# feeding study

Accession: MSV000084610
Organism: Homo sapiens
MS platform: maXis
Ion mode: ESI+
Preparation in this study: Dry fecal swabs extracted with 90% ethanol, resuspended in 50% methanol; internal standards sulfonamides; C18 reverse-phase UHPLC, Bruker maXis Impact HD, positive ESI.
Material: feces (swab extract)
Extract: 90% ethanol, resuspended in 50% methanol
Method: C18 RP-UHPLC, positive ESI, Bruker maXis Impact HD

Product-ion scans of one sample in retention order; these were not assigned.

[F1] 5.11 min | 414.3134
93.0677 | 2.4
97.0631 | 6.0
97.0989 | 3.5
100.0720 | 3.2
101.0577 | 6.2
109.0977 | 4.0
111.0778 | 3.0
112.0734 | 10.4
115.0733 | 2.4
121.0988 | 3.4
123.0399 | 2.5
123.0785 | 6.9
128.1416 | 7.1
131.0806 | 3.0
133.0982 | 3.7
135.1129 | 2.5
137.0542 | 3.2
145.0977 | 4.9
147.1137 | 4.2
151.0703 | 2.9
185.1278 | 3.4
209.0738 | 3.5
210.1810 | 11.5
214.1751 | 7.0
215.1768 | 3.4
225.1586 | 2.9
228.1907 | 100.0
229.1947 | 13.4
250.1789 | 3.0
255.1151 | 2.6
286.1955 | 11.1
394.2887 | 5.4
399.3252 | 4.1
411.3131 | 3.5
412.3039 | 6.2
414.3135 | 9.1

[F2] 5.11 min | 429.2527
97.0627 | 8.9
101.0592 | 4.6
107.0834 | 6.8
109.0627 | 7.0
109.0977 | 4.7
113.0590 | 4.8
119.0836 | 7.9
121.0970 | 5.1
123.0376 | 8.2
123.0765 | 11.4
125.0582 | 4.5
127.0707 | 4.6
131.0812 | 6.2
133.0993 | 6.3
135.1127 | 6.2
137.0542 | 10.5
145.0979 | 4.9
149.0913 | 6.8
160.1201 | 5.8
161.1316 | 6.5
165.0884 | 6.8
179.1013 | 7.9
209.0766 | 5.3
209.1275 | 5.0
210.0781 | 5.5
211.0928 | 6.9
211.1423 | 5.2
223.0931 | 5.4
249.1795 | 4.7
251.0831 | 5.4
251.1738 | 8.6
253.1885 | 7.6
271.1935 | 18.4
397.3006 | 11.3
427.2576 | 7.4
429.2547 | 100.0

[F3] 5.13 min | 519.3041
95.0846 | 1.9
97.0627 | 2.2
113.0587 | 1.5
121.0983 | 1.8
123.0392 | 3.1
123.0785 | 2.8
135.0768 | 1.4
137.0544 | 2.3
159.1122 | 1.8
181.0811 | 1.9
197.0745 | 1.7
237.1031 | 1.5
253.1887 | 1.6
255.1143 | 2.2
389.2451 | 2.2
447.2856 | 68.9
448.2891 | 14.8
449.2926 | 1.8
483.3897 | 2.5
517.2515 | 2.2
519.3051 | 100.0

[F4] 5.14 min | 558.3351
97.0631 | 3.7
109.0974 | 5.0
123.0394 | 5.5
123.0764 | 4.3
126.0197 | 15.8
137.0540 | 3.4
145.0982 | 12.3
157.0984 | 3.3
159.1145 | 14.7
165.1236 | 4.2
171.1146 | 4.5
173.1293 | 4.3
181.0814 | 8.0
185.1275 | 3.3
197.0748 | 4.1
199.1440 | 7.2
213.1600 | 13.6
215.1756 | 3.7
222.0773 | 3.8
227.1761 | 6.1
228.1797 | 3.6
241.1911 | 8.7
242.1938 | 4.2
250.1054 | 14.7
251.1758 | 3.7
253.1921 | 11.7
254.1958 | 3.5
255.2071 | 7.6
271.2018 | 3.4
290.1362 | 3.9
379.2932 | 41.3
380.2952 | 10.0
504.3045 | 100.0
505.3085 | 36.5
506.3080 | 9.2
522.3146 | 5.0

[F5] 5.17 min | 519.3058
95.0846 | 2.6
109.1007 | 3.2
121.0632 | 2.2
123.0390 | 7.3
123.0756 | 4.5
137.0548 | 3.9
137.0959 | 5.2
139.0053 | 2.9
139.0727 | 2.0
153.0893 | 2.0
155.0654 | 2.3
163.0723 | 2.1
165.0919 | 2.4
179.1047 | 2.4
181.0803 | 3.3
197.0759 | 3.2
209.0754 | 2.3
223.0916 | 2.8
237.1073 | 2.2
239.0818 | 3.5
239.1225 | 3.2
251.1266 | 2.3
253.1435 | 2.8
255.1165 | 6.1
261.1024 | 2.4
269.1318 | 3.0
271.1096 | 2.4
293.1639 | 2.4
295.1519 | 2.2
447.2856 | 80.7
448.2912 | 18.9
449.2914 | 4.8
483.3798 | 2.1
516.3552 | 2.8
517.2636 | 3.4
519.3048 | 100.0

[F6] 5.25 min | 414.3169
95.0826 | 5.0
100.0743 | 6.2
101.0568 | 3.4
105.0687 | 3.7
107.0853 | 3.7
109.0631 | 4.6
109.0995 | 5.4
113.0584 | 5.2
123.0411 | 3.8
123.0784 | 21.8
124.0806 | 5.8
135.0770 | 3.7
135.1151 | 3.8
137.0933 | 4.6
139.0700 | 3.5
141.0884 | 3.4
145.0997 | 4.0
158.1159 | 8.0
159.1132 | 5.1
161.1301 | 3.3
163.1091 | 4.6
165.0865 | 4.2
197.0765 | 3.8
209.0778 | 4.4
213.1680 | 3.6
222.1468 | 14.4
223.0908 | 3.6
237.1050 | 3.1
251.0846 | 3.5
253.1951 | 3.1
255.1168 | 6.3
258.1667 | 100.0
259.1703 | 16.0
260.1721 | 3.8
369.1884 | 3.2
414.3216 | 8.1

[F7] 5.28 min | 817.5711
213.1609 | 2.0
245.1506 | 4.1
319.2383 | 3.0
337.2488 | 8.1
338.2519 | 2.1
355.2595 | 100.0
356.2623 | 48.9
357.2654 | 5.7
373.2696 | 80.8
374.2725 | 30.1
375.2753 | 3.8
391.2790 | 3.5

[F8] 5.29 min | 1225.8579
337.2494 | 2.1
355.2597 | 65.8
356.2629 | 17.9
357.2658 | 2.3
373.2701 | 100.0
374.2733 | 31.8
375.2762 | 4.2
391.2802 | 8.8
392.2837 | 2.3
781.5518 | 3.1
799.5627 | 10.1
800.5662 | 5.3
817.5729 | 31.4
818.5762 | 17.5
819.5794 | 4.8

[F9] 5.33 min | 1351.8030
129.0525 | 4.5
141.0170 | 6.7
147.0633 | 9.6
159.0283 | 5.1
163.0579 | 6.7
177.0391 | 3.7
189.1633 | 3.0
203.1775 | 5.1
217.1929 | 5.5
221.1889 | 4.3
247.2038 | 2.9
287.0722 | 3.2
305.0829 | 4.7
309.1156 | 5.7
323.0956 | 7.0
383.3278 | 3.6
405.3479 | 8.1
423.3594 | 68.0
424.3625 | 21.5
425.3678 | 5.1
441.3693 | 100.0
442.3731 | 34.3
443.3748 | 3.8
459.3821 | 3.8
581.3808 | 4.4
599.3893 | 24.0
600.3907 | 10.4
605.4336 | 5.8
617.3985 | 15.7
618.4041 | 5.7
635.4084 | 14.4
636.4117 | 5.0
797.4602 | 11.5
798.4606 | 6.2
943.5181 | 11.4
944.5206 | 6.8

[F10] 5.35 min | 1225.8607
355.2610 | 55.5
356.2640 | 14.6
357.2662 | 2.1
373.2710 | 100.0
374.2746 | 24.7
375.2769 | 4.0
391.2813 | 7.1
781.5546 | 2.4
799.5646 | 6.7
800.5683 | 3.7
817.5756 | 23.9
818.5787 | 13.5
819.5823 | 3.8

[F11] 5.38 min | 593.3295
124.0747 | 4.7
164.0689 | 2.1
180.1005 | 100.0
181.1041 | 10.9
301.1526 | 6.5
303.1682 | 51.6
304.1715 | 10.5
343.1652 | 14.5
344.1689 | 7.2
468.2454 | 11.0
469.2502 | 3.5

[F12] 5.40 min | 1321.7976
129.0546 | 13.2
141.0173 | 14.0
145.0486 | 10.2
147.0641 | 42.5
159.0264 | 8.7
163.0599 | 52.8
165.0751 | 7.3
177.0389 | 14.8
203.1780 | 8.1
217.1951 | 11.3
221.1862 | 8.5
269.0632 | 8.5
287.0723 | 16.6
305.0871 | 16.4
309.1171 | 20.7
321.0842 | 11.5
323.0963 | 21.1
339.0908 | 38.5
357.2786 | 65.6
358.2755 | 12.5
407.3646 | 18.5
423.3608 | 59.8
424.3658 | 13.9
425.3751 | 56.9
426.3793 | 25.5
441.3698 | 100.0
442.3757 | 20.7
459.3781 | 9.8
485.1472 | 8.6
599.3928 | 21.2
600.3940 | 10.0
605.4390 | 11.7
617.4025 | 8.6
618.4025 | 7.0
635.4144 | 14.2
935.4952 | 35.2

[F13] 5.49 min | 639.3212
123.0427 | 3.3
124.0757 | 5.6
164.0693 | 4.6
166.0831 | 2.0
179.1013 | 2.2
180.1018 | 100.0
181.1052 | 8.0
209.0767 | 2.7
226.0896 | 19.9
227.0922 | 2.5
301.1553 | 73.9
302.1580 | 11.5
303.1696 | 40.3
304.1740 | 7.4
323.1447 | 2.9
343.1658 | 30.7
344.1726 | 16.3
345.1744 | 3.6
349.1585 | 16.0
350.1633 | 3.2
468.2507 | 18.2
469.2525 | 2.7
514.2354 | 7.7
515.2401 | 2.5

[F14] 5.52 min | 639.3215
123.0409 | 2.3
124.0760 | 4.7
164.0711 | 4.2
166.0871 | 2.3
180.1020 | 100.0
181.1050 | 11.1
209.0791 | 2.7
226.0907 | 17.3
227.0947 | 2.5
301.1556 | 55.9
302.1577 | 13.7
303.1714 | 38.4
304.1732 | 8.3
343.1664 | 31.1
344.1730 | 19.0
345.1768 | 3.2
349.1594 | 12.8
350.1638 | 2.9
468.2509 | 12.1
469.2533 | 4.1
514.2386 | 5.4

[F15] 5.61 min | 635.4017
97.1029 | 0.8
115.0747 | 1.1
123.0443 | 1.4
123.0800 | 1.0
131.0714 | 1.1
137.0962 | 0.9
139.0739 | 0.8
169.0872 | 1.3
177.0903 | 0.9
179.1070 | 0.9
180.1052 | 1.4
181.1228 | 0.8
189.1629 | 1.1
195.1000 | 1.6
197.0794 | 1.7
209.0782 | 0.8
223.0966 | 0.8
235.1333 | 0.9
237.1133 | 0.8
255.1241 | 1.0
279.1209 | 1.2
295.1158 | 1.1
301.1538 | 1.2
329.1588 | 0.9
337.2595 | 1.3
343.1696 | 0.8
349.1658 | 0.8
355.2670 | 3.5
356.2671 | 1.4
357.2803 | 1.6
373.2779 | 1.2
563.3816 | 19.0
564.3837 | 7.5
565.3872 | 1.8
633.3414 | 0.9
635.4017 | 100.0

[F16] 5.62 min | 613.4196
97.0650 | 9.7
103.0757 | 25.8
117.0928 | 6.4
123.0419 | 16.1
127.0743 | 6.0
131.0714 | 100.0
132.0747 | 8.7
137.0564 | 7.2
153.0524 | 6.7
175.1331 | 7.4
177.0904 | 6.9
181.0840 | 12.7
189.1130 | 6.9
195.1031 | 9.1
197.0778 | 11.7
209.0801 | 11.6
223.0941 | 7.7
235.1331 | 7.0
237.1081 | 15.2
251.1306 | 11.8
253.1088 | 9.5
253.1414 | 6.7
255.1214 | 6.3
271.1162 | 6.0
279.1234 | 6.1
293.1415 | 6.2
295.1512 | 13.6
309.1727 | 6.0
311.1446 | 7.8
313.1638 | 6.6
323.1515 | 9.7
337.1612 | 6.0
351.1827 | 6.4
353.1552 | 7.9
355.2649 | 7.9
611.3123 | 17.5

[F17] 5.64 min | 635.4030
97.0646 | 1.0
99.0448 | 1.1
123.0418 | 2.9
123.0801 | 1.4
131.0722 | 1.0
137.0600 | 1.4
157.0163 | 1.0
163.1153 | 1.2
169.0860 | 1.7
181.0811 | 1.3
183.1040 | 0.9
195.0966 | 1.1
197.0791 | 1.6
209.0808 | 1.8
211.0955 | 1.0
223.0941 | 1.2
237.1075 | 1.0
239.0911 | 1.2
255.1232 | 1.1
271.1190 | 1.2
293.1393 | 1.1
295.1174 | 1.0
323.1418 | 1.2
329.1603 | 1.0
337.2496 | 0.9
341.1609 | 1.2
351.1853 | 1.2
355.2638 | 1.5
357.2805 | 1.2
363.1777 | 0.9
563.3804 | 24.1
564.3877 | 9.2
565.3874 | 1.5
633.3412 | 1.8
633.4210 | 1.3
635.4023 | 100.0

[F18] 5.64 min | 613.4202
97.0643 | 9.7
103.0752 | 13.4
109.0682 | 9.2
115.0742 | 7.6
123.0419 | 36.4
123.0810 | 12.9
131.0707 | 100.0
137.0591 | 10.1
139.0387 | 7.6
153.0945 | 8.3
169.0869 | 7.6
177.0886 | 10.4
179.1087 | 11.8
181.0851 | 22.3
193.0861 | 9.2
195.0999 | 9.1
196.1086 | 9.2
197.0810 | 12.0
209.0797 | 23.9
223.0957 | 10.7
225.0717 | 8.9
235.0988 | 7.2
237.1114 | 14.1
249.1117 | 8.9
251.0872 | 7.6
251.1268 | 17.3
253.1427 | 9.1
255.1234 | 9.8
267.1237 | 14.8
291.1927 | 7.8
295.1157 | 14.4
295.1537 | 18.1
311.1489 | 11.0
335.1848 | 7.9
353.1941 | 7.3
611.3213 | 9.7

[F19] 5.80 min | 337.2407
81.0695 | 5.6
95.0853 | 7.8
97.0653 | 5.0
107.0873 | 5.0
108.0844 | 5.4
109.0662 | 6.3
109.1034 | 4.8
115.0779 | 6.1
119.0877 | 6.3
122.0728 | 5.4
123.0439 | 7.1
123.0827 | 19.0
133.1043 | 6.6
137.0983 | 4.8
147.0801 | 6.6
147.1192 | 6.2
157.0202 | 8.3
159.1194 | 7.5
161.1352 | 4.7
163.0356 | 7.9
163.0751 | 4.6
179.0707 | 5.2
193.0903 | 6.3
209.0499 | 4.9
209.0832 | 10.5
221.1216 | 6.6
223.0981 | 8.5
235.1380 | 7.5
237.1491 | 6.0
259.1266 | 4.8
279.1624 | 5.7
303.1573 | 8.2
335.1520 | 7.7
335.1837 | 5.5
335.2243 | 16.4
337.2409 | 100.0

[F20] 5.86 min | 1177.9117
339.2763 | 3.5
357.2870 | 100.0
358.2902 | 26.5
359.2932 | 3.5
375.2977 | 10.7
376.3011 | 3.1
785.6099 | 2.3

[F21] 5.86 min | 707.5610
81.0713 | 3.4
95.0872 | 4.8
97.0664 | 4.2
121.1032 | 4.8
123.0445 | 5.5
123.0822 | 3.7
123.1195 | 4.1
133.1040 | 3.2
135.1200 | 4.1
137.1347 | 7.0
139.1136 | 3.1
147.1191 | 3.5
149.1346 | 3.9
161.1357 | 4.1
165.1309 | 3.7
171.1052 | 6.4
173.1318 | 3.1
181.0885 | 3.4
181.1240 | 3.5
185.1211 | 5.4
195.1424 | 4.0
197.0835 | 3.9
209.1589 | 4.6
223.1724 | 3.1
243.2146 | 6.0
261.2259 | 14.1
262.2299 | 3.2
277.2227 | 3.7
279.2381 | 100.0
280.2402 | 19.5
281.2502 | 4.0
295.2339 | 4.4
297.2496 | 18.4
315.2620 | 4.5
357.2861 | 34.1
358.2888 | 8.6

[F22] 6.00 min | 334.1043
105.0355 | 38.7
106.0389 | 4.5
149.0629 | 100.0
150.0662 | 12.5
151.0764 | 5.9
160.9956 | 3.1
179.0063 | 4.1
197.0192 | 3.6
215.0267 | 3.5

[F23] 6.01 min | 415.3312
93.0721 | 6.9
95.0873 | 9.4
105.0719 | 6.4
107.0879 | 11.0
109.1032 | 10.2
119.0883 | 17.8
121.1055 | 11.5
123.1190 | 5.8
131.0871 | 5.8
133.1044 | 12.3
135.1190 | 7.3
145.1050 | 31.2
147.1203 | 17.1
149.0638 | 5.9
157.1034 | 7.6
159.1205 | 27.9
161.1365 | 11.3
171.1212 | 14.5
173.1364 | 14.4
185.1369 | 6.6
199.1535 | 17.2
201.1676 | 9.3
213.1692 | 22.7
215.1837 | 7.8
227.1856 | 19.2
235.1773 | 5.8
239.1852 | 8.3
241.2015 | 9.5
254.2086 | 15.4
255.2180 | 16.9
289.2216 | 8.6
303.2396 | 6.0
315.2409 | 8.8
395.3047 | 7.1
397.3206 | 100.0
398.3233 | 27.4

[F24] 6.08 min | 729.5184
97.0696 | 6.4
103.0782 | 16.6
117.0924 | 12.6
123.0433 | 20.8
123.0837 | 13.4
131.0731 | 100.0
132.0761 | 11.7
133.0904 | 6.8
137.0619 | 11.9
137.0986 | 6.3
153.0959 | 6.7
169.0882 | 6.4
175.1376 | 7.3
177.0939 | 7.1
179.0743 | 7.0
181.0883 | 11.6
189.1158 | 7.2
193.0883 | 11.3
195.1038 | 12.0
197.0835 | 20.1
209.0825 | 20.8
221.1199 | 7.9
223.0995 | 11.3
235.1362 | 6.8
237.1155 | 17.7
251.1323 | 6.8
253.1099 | 8.7
255.1313 | 7.4
323.1545 | 8.0
329.1629 | 7.4
337.1121 | 8.7
353.1636 | 6.4
385.1962 | 6.2
413.1876 | 11.0
415.2031 | 10.2
471.2313 | 7.4

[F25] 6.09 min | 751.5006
97.0670 | 2.4
115.0782 | 1.1
121.1025 | 1.1
123.0450 | 2.9
123.0824 | 3.0
137.0607 | 1.1
141.0932 | 1.1
165.0966 | 1.0
179.1083 | 1.6
181.0900 | 1.9
193.0853 | 1.0
197.0836 | 2.9
209.0848 | 2.1
211.1016 | 1.8
223.1013 | 1.6
235.1345 | 1.6
237.1182 | 1.9
251.1314 | 1.4
253.0793 | 1.0
255.1260 | 1.8
267.1281 | 1.1
277.1475 | 1.2
281.1456 | 1.0
295.1198 | 1.4
295.1559 | 1.3
321.1780 | 1.1
337.1125 | 2.5
397.1996 | 1.4
403.2006 | 1.5
435.2314 | 1.3
437.2169 | 1.0
441.2229 | 1.1
679.4758 | 12.2
680.4831 | 3.5
681.4854 | 1.2
751.5010 | 100.0

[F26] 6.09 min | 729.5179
103.0773 | 24.0
117.0940 | 11.1
123.0432 | 15.2
123.0807 | 8.0
131.0731 | 100.0
137.0599 | 8.8
139.0786 | 6.6
177.0938 | 6.4
181.0884 | 10.3
189.1176 | 11.3
193.0896 | 6.8
195.1035 | 13.1
197.0812 | 9.4
209.0847 | 10.6
211.1025 | 9.0
223.1006 | 9.9
237.1140 | 8.3
251.1324 | 7.4
253.1144 | 11.2
253.1440 | 10.2
255.1293 | 8.1
265.1125 | 5.8
267.1267 | 11.7
283.1241 | 7.3
295.1599 | 9.5
311.1551 | 6.4
329.1690 | 7.4
337.1160 | 7.0
341.1665 | 6.8
353.1688 | 5.9
373.2411 | 5.9
399.2067 | 6.3
411.2095 | 6.9
415.1986 | 7.2
455.2296 | 5.8
727.3790 | 6.1

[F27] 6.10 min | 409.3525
81.0730 | 5.3
84.0829 | 100.0
85.0838 | 7.3
105.0703 | 4.7
107.0876 | 4.7
109.1038 | 11.9
111.0826 | 6.2
112.0784 | 7.0
117.0709 | 5.2
119.0904 | 6.0
123.0474 | 7.5
123.0820 | 11.5
129.1046 | 12.9
130.0893 | 87.1
131.0938 | 7.0
133.1054 | 9.9
135.0877 | 4.9
139.0121 | 5.1
139.0748 | 4.9
147.1156 | 25.9
159.1187 | 5.5
167.1110 | 7.0
179.0728 | 5.2
179.1094 | 8.3
195.0664 | 6.2
197.0866 | 5.8
223.0989 | 13.4
237.1154 | 13.8
239.0932 | 4.9
249.1116 | 5.1
251.1310 | 4.9
265.1115 | 4.8
346.3190 | 15.1
407.2261 | 7.2
407.2450 | 8.3
409.3544 | 19.4

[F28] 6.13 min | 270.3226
81.0723 | 1.6
83.0906 | 1.1
85.0299 | 1.3
93.0730 | 1.0
97.0676 | 2.2
102.1317 | 2.2
105.0733 | 1.0
107.0887 | 1.0
109.0684 | 1.7
110.0723 | 1.0
111.0834 | 1.6
113.0628 | 1.3
119.0925 | 1.0
121.1045 | 2.8
123.0829 | 4.2
125.0989 | 1.0
133.1046 | 1.5
135.0832 | 1.7
139.0094 | 2.9
139.0795 | 1.0
145.1040 | 1.3
147.0820 | 1.7
149.1011 | 1.6
157.0216 | 1.7
159.0527 | 1.1
184.2088 | 3.7
186.2274 | 27.3
187.2303 | 5.3
211.1009 | 1.6
268.1285 | 1.1
270.3223 | 100.0

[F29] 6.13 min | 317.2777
71.0880 | 6.1
81.0724 | 15.2
83.0879 | 10.3
91.0570 | 6.3
93.0712 | 5.0
95.0877 | 22.4
97.0674 | 6.4
97.1048 | 8.2
105.0367 | 62.0
105.0727 | 6.9
109.0667 | 7.3
109.1043 | 22.7
110.1100 | 5.4
111.0457 | 8.3
113.0607 | 7.0
119.0907 | 6.1
121.1047 | 9.8
123.0828 | 10.4
123.1195 | 9.9
125.0638 | 4.9
127.0784 | 7.6
133.1052 | 16.2
134.1058 | 5.6
137.0999 | 11.2
137.1343 | 5.6
147.1204 | 11.4
149.0627 | 100.0
149.1376 | 5.8
150.0649 | 12.2
151.1158 | 9.6
155.1476 | 12.8
163.1508 | 5.0
169.0900 | 4.6
193.1294 | 4.8
225.0485 | 5.4
245.2365 | 5.0

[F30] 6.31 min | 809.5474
97.0679 | 2.0
123.0457 | 3.0
123.0830 | 2.4
124.0860 | 1.5
137.0611 | 1.6
153.0989 | 1.4
179.1132 | 1.9
181.0867 | 2.1
191.0731 | 1.5
193.0877 | 1.8
195.1061 | 1.9
197.0852 | 2.6
209.0841 | 3.4
211.1040 | 1.6
223.1006 | 1.8
237.1156 | 3.1
249.1154 | 1.4
253.1096 | 1.3
269.1459 | 1.8
279.1263 | 2.2
281.1447 | 1.9
283.1211 | 1.3
311.1574 | 1.4
325.1727 | 1.8
327.1537 | 2.5
337.1742 | 1.6
351.1890 | 1.6
369.2017 | 2.3
383.1808 | 1.3
397.1941 | 1.6
415.2071 | 1.8
737.5285 | 5.1
738.5425 | 2.2
807.4246 | 1.5
807.4755 | 1.3
809.5497 | 100.0

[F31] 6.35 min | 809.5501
101.0623 | 1.6
123.0463 | 2.6
123.0857 | 2.2
137.0616 | 3.3
141.0946 | 2.1
149.0979 | 1.7
155.1071 | 1.6
177.0951 | 1.7
179.0724 | 2.5
181.0903 | 2.3
195.1043 | 3.1
197.0851 | 4.1
209.0863 | 4.5
211.1008 | 3.7
223.1039 | 2.3
237.1156 | 2.9
251.1352 | 2.4
253.1123 | 2.5
255.1316 | 3.2
267.1299 | 1.7
295.1598 | 1.5
311.1554 | 1.4
323.1585 | 1.8
329.1652 | 1.5
339.1869 | 1.7
341.1737 | 2.3
367.1847 | 2.1
421.2345 | 1.7
437.2220 | 1.6
441.2238 | 1.7
459.2338 | 1.9
481.2561 | 1.8
737.5196 | 3.5
738.5394 | 2.0
807.4149 | 1.7
809.5491 | 100.0

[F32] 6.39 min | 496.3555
86.0987 | 5.4
97.0681 | 2.9
104.1096 | 23.2
109.1042 | 2.6
123.0462 | 4.6
123.0842 | 4.4
125.0028 | 7.4
137.0600 | 2.3
139.0791 | 2.3
165.0949 | 2.8
166.0672 | 2.5
179.0748 | 3.2
181.0898 | 5.0
184.0789 | 100.0
185.0831 | 6.8
209.0861 | 3.1
235.1384 | 3.9
237.1170 | 3.8
267.1297 | 2.5
313.2866 | 4.2
478.3434 | 3.8
496.3548 | 15.3

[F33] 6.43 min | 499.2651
95.0878 | 10.5
97.0664 | 18.7
99.0479 | 26.9
104.1096 | 22.2
107.0885 | 11.5
109.0673 | 12.7
109.1033 | 10.6
113.0618 | 15.3
121.0660 | 11.2
123.0457 | 38.6
123.0839 | 37.7
137.0620 | 23.4
163.0787 | 15.6
177.0939 | 11.2
179.0724 | 14.2
181.0900 | 24.0
184.0791 | 100.0
185.0833 | 11.4
193.0883 | 23.4
195.1063 | 20.9
197.0821 | 20.3
209.0847 | 30.1
219.1399 | 14.7
223.0997 | 18.8
237.1152 | 33.9
251.0947 | 12.1
251.1332 | 17.7
253.1128 | 18.6
255.1281 | 15.0
267.1266 | 11.0
295.1578 | 30.1
309.1388 | 10.8
369.2014 | 11.2
496.3581 | 17.8
497.3793 | 11.5
499.2711 | 15.5

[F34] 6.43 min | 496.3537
86.0992 | 11.7
97.0674 | 31.4
104.1090 | 17.1
109.1051 | 14.5
121.1020 | 11.5
123.0452 | 19.9
123.0848 | 21.3
123.1209 | 10.3
137.0614 | 22.6
139.0776 | 23.9
149.1366 | 10.8
151.0798 | 10.0
163.0772 | 19.9
165.0952 | 49.5
169.0901 | 11.7
179.0727 | 18.0
181.0906 | 15.9
184.0797 | 100.0
193.0876 | 13.1
195.1056 | 10.0
197.0844 | 17.3
203.1127 | 11.0
205.1285 | 21.1
207.1073 | 13.4
207.1451 | 11.7
209.0888 | 16.6
235.1357 | 13.5
237.1162 | 44.6
251.1292 | 13.1
253.1156 | 13.0
255.1271 | 11.0
267.1305 | 13.3
268.1317 | 10.1
295.1626 | 20.1
323.1587 | 10.3
496.3526 | 22.8

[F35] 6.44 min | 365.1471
95.0884 | 6.2
97.0683 | 9.2
99.0472 | 7.2
109.0663 | 7.0
121.0666 | 7.6
121.1049 | 7.5
123.0443 | 13.8
123.0847 | 20.5
128.0146 | 4.6
137.0616 | 7.2
147.1187 | 8.2
149.0994 | 7.2
153.0977 | 4.6
165.0559 | 4.8
171.1232 | 7.7
179.0738 | 9.4
181.0871 | 7.4
209.0852 | 6.1
233.1231 | 6.1
237.1170 | 9.9
265.1477 | 7.9
293.1465 | 5.8
307.1571 | 9.1
309.1771 | 5.3
363.1889 | 7.9
363.2591 | 12.7
365.1468 | 100.0

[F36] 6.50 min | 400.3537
81.0716 | 7.5
93.0740 | 5.1
95.0515 | 5.3
97.0683 | 11.4
99.0464 | 9.0
100.0785 | 100.0
101.0625 | 10.2
101.0789 | 7.0
107.0889 | 6.5
109.0680 | 5.3
109.1044 | 8.7
111.0841 | 5.5
118.0900 | 8.6
119.0872 | 10.4
121.0668 | 6.5
121.1041 | 8.3
123.0449 | 18.1
123.0828 | 10.6
123.1202 | 5.5
133.1026 | 6.5
135.1202 | 5.9
139.0792 | 10.3
143.0928 | 5.5
145.1061 | 5.3
147.1208 | 11.5
149.1358 | 5.4
151.0782 | 6.9
163.0799 | 5.5
179.1102 | 8.8
181.0876 | 8.7
183.0685 | 5.8
195.1057 | 5.2
197.0828 | 14.2
209.0865 | 9.6
253.2009 | 5.6
383.3439 | 6.7

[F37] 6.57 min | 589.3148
97.0672 | 4.7
111.0836 | 5.0
113.0631 | 2.9
123.0458 | 8.3
123.0838 | 8.4
137.0634 | 6.6
141.0948 | 3.2
153.0592 | 3.9
163.0766 | 3.4
169.0908 | 4.8
179.1099 | 6.8
180.1077 | 42.2
181.0896 | 5.0
181.1080 | 5.0
193.0873 | 3.8
197.0837 | 8.8
209.0877 | 5.5
235.1005 | 2.9
237.1197 | 3.4
249.1166 | 7.8
251.1322 | 7.9
281.1449 | 3.1
299.1484 | 7.2
301.1643 | 100.0
302.1646 | 19.3
303.1774 | 13.3
309.1697 | 3.0
311.1559 | 3.7
323.1595 | 3.2
329.1664 | 8.3
341.1647 | 3.0
365.1491 | 25.4
366.1497 | 6.4
466.2459 | 23.9
467.2539 | 5.2
587.3213 | 3.0

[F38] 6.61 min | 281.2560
67.0565 | 11.3
69.0716 | 25.4
79.0563 | 19.5
81.0722 | 61.2
83.0874 | 45.3
91.0568 | 32.0
93.0725 | 44.1
95.0881 | 100.0
97.0670 | 16.2
97.1034 | 41.6
105.0729 | 50.9
107.0881 | 44.4
109.1042 | 62.1
111.0838 | 9.2
111.1196 | 12.6
119.0885 | 59.8
121.1051 | 29.2
123.0841 | 16.1
123.1200 | 28.8
133.1047 | 63.3
134.1081 | 9.9
135.1197 | 24.1
137.1002 | 23.3
137.1362 | 14.7
147.1207 | 51.8
148.1260 | 7.9
149.1366 | 24.8
151.1160 | 15.9
161.1364 | 39.0
163.1520 | 15.4
165.1313 | 9.7
165.1692 | 9.4
175.1522 | 27.8
189.1688 | 12.1
245.2325 | 17.6
263.2457 | 8.0

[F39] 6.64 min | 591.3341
123.0457 | 3.0
123.0855 | 2.9
124.0792 | 2.1
139.0780 | 2.5
180.1064 | 32.8
181.1107 | 3.9
197.0832 | 2.2
251.1302 | 3.4
299.1489 | 3.6
301.1631 | 100.0
302.1671 | 18.8
303.1777 | 18.8
304.1807 | 3.2
329.1669 | 2.3
365.1474 | 20.8
366.1507 | 3.4
466.2479 | 15.9
467.2515 | 4.6

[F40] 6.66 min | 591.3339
89.0620 | 3.4
115.0785 | 2.8
121.0711 | 2.5
123.0436 | 5.1
123.0853 | 4.9
124.0806 | 5.8
131.0735 | 2.8
133.0896 | 3.3
137.0607 | 4.3
137.1008 | 3.1
169.0902 | 2.5
179.1110 | 2.8
180.1067 | 32.7
181.0876 | 5.1
181.1106 | 2.8
193.0903 | 2.8
195.1052 | 3.5
197.0836 | 5.9
209.0844 | 3.6
211.1001 | 4.0
249.1215 | 3.4
251.1330 | 3.7
253.1482 | 3.6
255.1278 | 3.8
273.1650 | 2.9
299.1429 | 3.7
301.1635 | 100.0
302.1666 | 21.1
303.1776 | 16.6
329.1655 | 5.1
365.1463 | 21.3
366.1472 | 4.5
466.2457 | 14.9
467.2548 | 6.7
589.3477 | 2.6
591.3286 | 3.3
